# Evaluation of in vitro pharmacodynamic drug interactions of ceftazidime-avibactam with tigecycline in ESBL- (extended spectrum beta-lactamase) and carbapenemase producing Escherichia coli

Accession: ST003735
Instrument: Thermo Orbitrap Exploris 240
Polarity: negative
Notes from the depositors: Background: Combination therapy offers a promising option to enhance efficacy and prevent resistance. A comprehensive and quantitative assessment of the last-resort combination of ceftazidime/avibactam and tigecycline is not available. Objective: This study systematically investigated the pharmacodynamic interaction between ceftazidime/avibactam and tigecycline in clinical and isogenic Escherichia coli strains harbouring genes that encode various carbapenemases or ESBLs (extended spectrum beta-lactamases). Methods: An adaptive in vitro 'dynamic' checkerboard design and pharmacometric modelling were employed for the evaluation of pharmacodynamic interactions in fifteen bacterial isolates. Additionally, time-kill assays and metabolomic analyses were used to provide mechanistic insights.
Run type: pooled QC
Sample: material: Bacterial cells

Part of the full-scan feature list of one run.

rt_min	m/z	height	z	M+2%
0.86	315.1815	2.2e5	-	-
0.86	231.1605	1.8e5	-	-
0.86	71.0139	1.7e5	-	-
0.87	464.2787	2.1e6	1	-
0.87	481.2576	1.8e6	1	-
0.87	143.1079	1.7e6	-	-
0.87	249.1135	1.6e6	-	-
0.87	209.1549	1.3e6	-	-
0.87	213.1498	1.1e6	1	-
0.87	155.1080	6.8e5	-	-
0.87	424.2477	6.1e5	-	-
0.87	177.0923	4.5e5	-	-
0.87	275.1403	4.4e5	-	-
0.87	348.2762	4.1e5	-	-
0.87	76.4998	4.1e5	-	-
0.87	215.1655	4.0e5	-	-
0.87	201.1134	3.9e5	-	-
0.87	187.1342	3.7e5	-	-
0.87	263.1290	3.1e5	-	-
0.87	185.1185	2.9e5	-	-
0.87	201.1498	2.7e5	-	-
0.87	285.2075	2.4e5	-	-
0.87	134.8649	2.2e5	-	-
0.87	237.1132	2.0e5	-	-
0.87	343.2132	1.8e5	-	-
0.87	292.2132	1.8e5	-	-
0.87	270.2077	1.5e5	-	-
0.89	483.2733	1.2e6	1	-
0.89	416.3752	5.2e5	-	-
0.89	173.1185	3.5e5	-	-
0.89	342.2403	3.1e5	-	-
0.89	277.1230	2.9e5	-	-
0.89	165.0229	2.7e5	-	-
0.89	712.4922	2.3e5	1	-
0.89	494.2893	1.7e5	-	-
0.89	354.2041	1.3e5	-	-
0.89	261.1345	1.1e5	-	-
0.89	203.1291	1.0e5	-	-
0.89	758.5334	9.3e4	-	-
0.90	728.5232	1.1e6	1	-
0.90	634.4454	8.8e5	1	-
0.90	700.4919	6.3e5	1	-
0.90	674.4764	5.6e5	1	-
0.90	676.4925	3.6e5	1	-
0.90	632.4295	3.5e5	1	-
0.90	313.0997	2.4e5	-	-
0.90	704.4874	2.2e5	-	-
0.90	658.4453	1.8e5	-	-
0.90	730.5038	1.6e5	-	-
0.90	606.4142	1.5e5	-	-
0.90	217.0031	1.2e5	-	-
0.91	76.5000	8.6e5	-	-
0.91	691.5110	4.1e5	1	-
0.91	79.6146	2.5e5	-	-
0.91	79.3906	2.4e5	-	-
0.91	76.6114	2.3e5	-	-
0.91	648.4608	1.8e5	1	-
0.91	306.0768	1.8e5	-	-
0.91	732.5185	1.4e5	1	-
0.91	745.5471	1.3e5	-	-
0.91	78.0573	1.3e5	-	-
0.91	83.1699	1.2e5	-	-
0.91	79.7261	9.7e4	-	-
0.91	85.9491	9.3e4	-	-
0.91	73.6093	9.2e4	-	-
0.91	76.2759	7.7e4	-	-
0.92	141.0171	1.1e6	-	-
0.92	730.5397	5.7e5	1	-
0.92	123.9022	1.6e5	-	-
0.92	133.0144	1.0e5	-	-
0.92	96.9698	7.7e4	-	-
0.93	169.0984	1.6e5	-	-
0.93	756.5542	1.3e5	1	-
0.93	102.0562	8.9e4	-	-
0.94	637.5353	1.2e5	-	-
0.94	136.8633	1.0e5	-	-
0.95	378.2173	8.7e4	-	-
1.00	61.9884	1.6e6	-	-
1.03	61.0182	2.2e6	-	-
1.05	61.0182	2.2e6	-	-
1.07	136.8919	3.0e5	-	-
1.08	134.8948	1.0e6	-	-
1.08	249.1359	2.5e5	1	-
1.08	127.0015	9.4e4	-	-
1.08	133.9919	8.7e4	-	-
1.09	340.1883	4.3e5	1	-
1.09	376.1652	3.8e5	1	33
1.09	403.1842	1.5e5	-	-
1.09	135.8950	1.2e5	-	-
1.09	243.1716	9.3e4	-	-
1.11	61.0181	2.1e6	-	-
1.11	61.9884	1.9e6	-	-
1.15	61.0182	2.2e6	-	-
1.16	338.1978	7.7e4	-	-
1.18	167.8369	6.1e5	-	-
1.19	173.8293	9.0e4	-	-
1.20	169.8339	5.6e5	-	-
1.20	171.8320	2.3e5	-	-
1.20	236.9530	8.4e4	-	-
1.21	160.9357	9.2e4	-	-
1.24	194.9061	3.7e5	-	-
1.24	131.0363	2.1e5	-	-
1.25	146.9661	8.1e4	-	-
1.27	172.9581	1.0e6	-	-
1.27	154.9476	2.5e5	-	-
1.27	130.9444	2.3e5	-	-
1.27	239.1263	2.1e5	-	-
1.27	328.1688	1.7e5	-	-
1.27	744.5467	1.3e5	-	-
1.27	186.9738	9.2e4	-	-
1.28	196.9945	4.7e5	-	-
1.28	253.1115	2.9e5	-	-
1.28	76.5000	1.7e5	-	-
1.28	221.0309	1.5e5	-	-
1.28	234.9217	1.4e5	-	-
1.28	235.1216	1.4e5	-	-
1.28	131.0715	1.0e5	-	-
1.28	173.9577	1.0e5	-	-
1.28	299.0082	8.3e4	-	-
1.29	232.9249	1.3e6	-	-
1.29	119.0171	7.1e5	-	-
1.29	179.0384	4.7e5	-	-
1.29	351.2215	2.4e5	-	-
1.29	292.9461	2.0e5	-	-
1.30	155.0020	2.3e6	1	-
1.30	256.9613	1.0e6	-	-
1.30	265.1481	8.3e5	-	-
1.30	292.8918	5.6e5	-	-
1.30	310.9024	5.1e5	-	-
1.30	166.0545	2.8e5	-	-
1.30	334.9389	2.4e5	-	-
1.30	233.9245	2.1e5	-	-
1.30	257.9609	1.6e5	-	-
1.30	208.9348	1.5e5	-	-
1.30	249.1498	1.4e5	-	-
1.30	675.4789	1.2e5	-	-
1.30	166.9840	1.1e5	-	-
1.30	280.9977	1.1e5	-	-
1.30	327.1913	1.0e5	-	-
1.30	374.8953	9.3e4	-	-
1.30	312.8992	7.9e4	-	-
1.31	171.0679	1.6e6	-	-
1.31	225.0897	1.2e6	-	-
1.31	198.0788	1.0e6	1	-
1.31	237.0897	6.4e5	-	-
1.31	239.1053	5.4e5	-	-
1.31	183.0678	4.5e5	-	-
1.31	189.0784	4.5e5	-	-
1.31	185.0836	4.4e5	-	-
1.31	216.0893	4.0e5	-	-
1.31	264.1006	3.4e5	-	-
1.31	228.0893	3.3e5	-	-
1.31	100.9337	3.1e5	-	-
1.31	224.0944	3.0e5	-	-
1.31	243.1001	2.6e5	-	-
1.31	255.1003	2.2e5	-	-
1.31	249.0897	1.8e5	-	-
1.31	253.1210	1.8e5	-	-
1.31	218.1049	1.8e5	-	-
1.31	203.0941	1.7e5	-	-
1.31	226.1101	1.6e5	-	-
1.31	257.1159	1.6e5	-	-
1.31	201.0784	1.6e5	-	-
1.31	197.0836	1.6e5	-	-
1.31	242.1050	1.5e5	-	-
1.31	176.0944	1.5e5	-	-
1.31	265.1210	1.4e5	-	-
1.31	303.1115	1.4e5	-	-
1.31	332.1382	1.4e5	-	-
1.31	195.0678	1.4e5	-	-
1.31	269.1159	1.3e5	-	-
1.31	185.0471	1.3e5	-	-
1.31	282.1112	1.2e5	-	-
1.31	314.9281	1.2e5	-	-
1.31	270.1111	1.2e5	-	-
1.31	236.0944	1.1e5	-	-
1.31	185.0709	1.1e5	-	-
1.31	397.2273	1.1e5	-	-
1.31	221.1046	1.0e5	-	-
1.31	292.1319	9.9e4	-	-
1.31	175.0992	9.6e4	-	-
1.31	262.0849	9.6e4	-	-
1.31	213.0783	9.4e4	-	-
1.31	256.0955	8.8e4	-	-
1.31	240.0893	8.4e4	-	-
1.31	140.9863	8.1e4	-	-
1.32	227.1053	4.4e5	-	-
1.32	188.0944	4.0e5	-	-
1.32	251.1053	3.0e5	-	-
1.32	278.1161	2.2e5	-	-
1.32	309.1749	2.2e5	-	-
1.32	166.0624	1.2e5	-	-
1.32	337.2058	1.2e5	-	-
1.32	187.0990	9.2e4	-	-
1.32	316.9824	8.9e4	-	-
1.32	246.0999	8.1e4	-	-
1.33	210.0788	5.9e5	-	-
1.33	212.0944	5.0e5	-	-
1.33	215.1053	1.5e5	-	-
1.33	241.1209	1.5e5	-	-
1.33	276.1005	1.5e5	-	-
1.33	268.1319	1.2e5	-	-
1.33	156.9988	1.1e5	-	-
1.33	232.0843	8.9e4	-	-
1.33	281.1271	8.8e4	-	-
1.34	226.0737	1.1e5	-	-
1.34	203.0577	1.0e5	-	-
1.34	268.0954	9.3e4	-	-
1.34	177.0421	8.6e4	-	-
1.35	219.1029	1.3e5	-	-
1.35	311.9019	8.9e4	-	-
1.35	716.0102	8.6e4	-	-
1.35	294.8884	8.1e4	-	-
1.35	420.9758	7.6e4	-	-
1.36	201.0896	2.9e5	-	-
1.36	191.0941	1.7e5	-	-
1.36	225.1110	1.5e5	-	-
1.36	280.1318	1.4e5	-	-
1.36	263.1052	1.1e5	-	-
1.36	215.0939	8.2e4	-	-
1.36	199.0986	8.2e4	-	-
1.37	147.0678	1.1e6	1	-
1.37	161.0835	5.2e5	-	-
1.37	305.2159	5.1e5	-	-
1.37	96.0568	4.4e5	-	-
1.37	162.0788	3.0e5	-	-
1.37	135.0678	2.9e5	-	-
1.37	134.0726	2.7e5	-	-
1.37	117.0208	2.4e5	-	-
1.37	165.0784	2.0e5	-	-
1.37	94.0412	1.5e5	-	-
1.37	131.0446	1.2e5	-	-
1.37	160.0712	1.1e5	-	-
1.37	293.8913	1.1e5	-	-
1.37	123.0678	1.1e5	-	-
1.37	353.2169	1.0e5	-	-
1.37	258.9581	1.0e5	-	-
1.37	180.0781	7.8e4	-	-
1.38	174.0675	1.6e5	-	-
1.38	379.2529	1.6e5	-	-
1.38	319.2316	1.4e5	-	-
1.38	708.5012	1.3e5	-	-
1.38	239.0960	1.2e5	-	-
1.38	164.0662	1.2e5	-	-
1.38	267.1002	1.2e5	-	-
1.38	235.0741	1.2e5	-	-
1.38	337.1849	1.0e5	-	-
1.38	253.0846	9.1e4	-	-
1.38	227.0689	9.0e4	-	-
1.38	290.1163	7.9e4	-	-
1.38	179.0941	7.7e4	-	-
1.39	100.9994	5.0e5	-	-
1.39	94.9807	4.1e5	-	-
1.39	155.1080	2.8e5	-	-
1.39	205.1600	2.2e5	-	-
1.39	227.1655	8.8e4	-	-
1.39	123.0314	7.9e4	-	-
1.40	98.0249	2.7e5	-	-
1.40	352.2136	2.5e5	-	-
1.40	263.1290	2.3e5	-	-
1.40	299.2593	1.4e5	-	-
1.40	87.0088	1.3e5	-	-
1.40	315.2545	9.7e4	-	-
1.40	190.0624	9.0e4	-	-
1.40	314.1681	7.8e4	-	-
1.42	66.0098	1.4e6	-	-
1.42	117.0208	4.4e5	-	-
1.42	187.0740	2.4e5	-	-
1.42	121.0409	2.1e5	-	-
1.42	94.0048	1.6e5	-	-
1.42	141.0209	1.5e5	-	-
1.42	169.1237	1.4e5	-	-
1.42	133.0602	1.2e5	-	-
1.42	162.9827	1.1e5	-	-
1.42	217.0845	1.0e5	-	-
1.42	84.0207	1.0e5	-	-
1.42	162.0312	1.0e5	-	-
1.42	342.9985	8.4e4	-	-
1.43	170.0726	1.3e5	-	-
1.43	228.1005	1.3e5	-	-
1.43	215.0690	1.1e5	-	-
1.43	164.0832	1.1e5	-	-
1.43	231.1002	1.0e5	-	-
1.43	179.0577	9.9e4	-	-
1.43	298.1299	9.6e4	-	-
1.43	73.2942	8.3e4	-	-
1.43	177.0420	8.1e4	-	-
1.43	115.0303	7.9e4	-	-
1.43	189.0420	7.7e4	-	-
1.44	701.9957	3.8e5	1	-
1.44	690.5069	2.8e5	-	-
1.44	686.9726	2.4e5	-	-
1.44	85.0044	1.5e5	-	-
1.44	279.1803	1.3e5	-	-
1.44	306.2192	1.1e5	-	-
1.44	84.0092	1.0e5	-	-
1.44	121.0297	9.2e4	-	-
1.44	102.0643	8.2e4	-	-
1.45	90.0099	1.8e6	-	-
1.45	116.9287	1.6e6	-	-
1.45	291.2003	1.5e6	1	-
1.45	99.0201	1.4e6	-	-
1.45	108.0205	1.2e6	-	-
1.45	100.9994	1.1e6	-	-
1.45	69.0095	9.2e5	-	-
1.45	329.1530	9.1e5	1	30
1.45	201.1135	6.4e5	-	-
1.45	687.9803	5.0e5	1	-
1.45	700.9883	3.9e5	-	-
1.45	147.0315	3.7e5	-	-
1.45	467.1416	3.7e5	-	-
1.45	97.0045	3.1e5	-	-
1.45	120.0205	3.0e5	-	-
1.45	115.0151	3.0e5	-	-
1.45	356.1723	2.6e5	-	-
1.45	431.2114	2.2e5	-	-
1.45	323.1688	2.0e5	-	-
1.45	389.1645	1.8e5	-	-
1.45	75.0088	1.6e5	-	-
1.45	74.0248	1.6e5	-	-
1.45	136.9914	1.6e5	-	-
1.45	72.9932	1.6e5	-	-
1.45	138.0311	1.5e5	-	-
1.45	66.0115	1.3e5	-	-
1.45	713.9962	1.2e5	-	-
1.45	140.0468	1.1e5	-	-
1.45	307.1588	1.0e5	-	-
1.45	182.9889	1.0e5	-	-
1.45	124.0154	9.5e4	-	-
1.45	133.9919	9.4e4	-	-
1.45	93.0459	8.6e4	-	-
1.45	137.1047	7.9e4	-	-
1.45	63.9927	7.7e4	-	-
1.46	587.3592	1.9e6	1	8
1.46	673.4630	2.5e5	-	-
1.46	694.4881	2.4e5	-	-
1.46	137.0358	2.3e5	-	-
1.46	73.2947	1.9e5	-	-
1.46	391.1536	1.8e5	-	-
1.46	707.9961	1.7e5	1	-
1.46	430.2354	1.4e5	-	-
1.46	374.2092	1.4e5	-	-
1.46	150.0311	1.3e5	-	-
1.46	609.3409	1.2e5	-	-
1.46	192.1158	1.1e5	-	-
1.46	283.1376	9.2e4	-	-
1.46	172.0519	9.1e4	-	-
1.46	681.4761	9.0e4	-	-
1.46	193.0733	8.4e4	-	-
1.47	220.1466	9.1e5	-	-
1.47	375.1798	5.3e5	1	-
1.47	271.2281	3.2e5	-	-
1.47	295.1376	2.1e5	-	-
1.47	233.1549	1.9e5	-	-
1.47	427.1856	1.8e5	-	-
1.47	294.1744	1.8e5	-	-
1.47	65.0218	1.1e5	-	-
1.48	277.1845	2.2e6	1	-
1.48	129.0923	1.7e6	1	-
1.48	134.0600	4.9e5	-	-
1.48	148.0631	3.3e5	-	-
1.48	191.1080	3.2e5	-	-
1.48	499.2372	1.8e5	-	-
1.48	176.0580	1.3e5	-	-
1.48	212.0580	1.1e5	-	-
1.48	240.0894	9.8e4	-	-
1.48	245.1397	9.2e4	-	-
1.48	268.0955	9.1e4	-	-
1.49	269.2124	3.2e5	-	-
1.49	309.1534	2.4e5	-	-
1.49	674.9719	1.5e5	-	-
1.50	311.1867	2.0e6	1	-
1.50	309.1707	1.7e6	1	-
1.50	694.9881	2.5e5	2	-
1.50	199.1342	2.3e5	-	-
1.50	257.2125	8.6e4	-	-
1.51	197.1549	1.2e5	-	-
1.51	268.1319	1.0e5	-	-
1.51	341.2706	8.4e4	-	-
1.52	101.0609	1.8e6	-	-
1.52	243.1967	3.7e5	-	-
1.52	270.2078	1.8e5	-	-
1.52	241.1812	1.5e5	-	-
1.52	85.9997	1.3e5	-	-
1.52	325.1482	1.2e5	-	-
1.52	227.0690	1.2e5	-	-
1.52	313.2388	1.0e5	-	-
1.52	197.1185	8.3e4	-	-
1.53	249.1134	1.9e6	1	-
1.53	90.0099	1.7e6	-	-
1.53	66.0098	1.5e6	-	-
1.53	108.0204	1.0e6	-	-
1.53	122.0361	9.7e5	-	-
1.53	134.0361	9.4e5	-	-
1.53	110.0361	5.1e5	-	-
1.53	117.0208	4.6e5	-	-
1.53	100.9994	4.2e5	-	-
1.53	161.0471	3.8e5	-	-
1.53	199.0739	3.4e5	-	-
1.53	135.0202	2.8e5	-	-
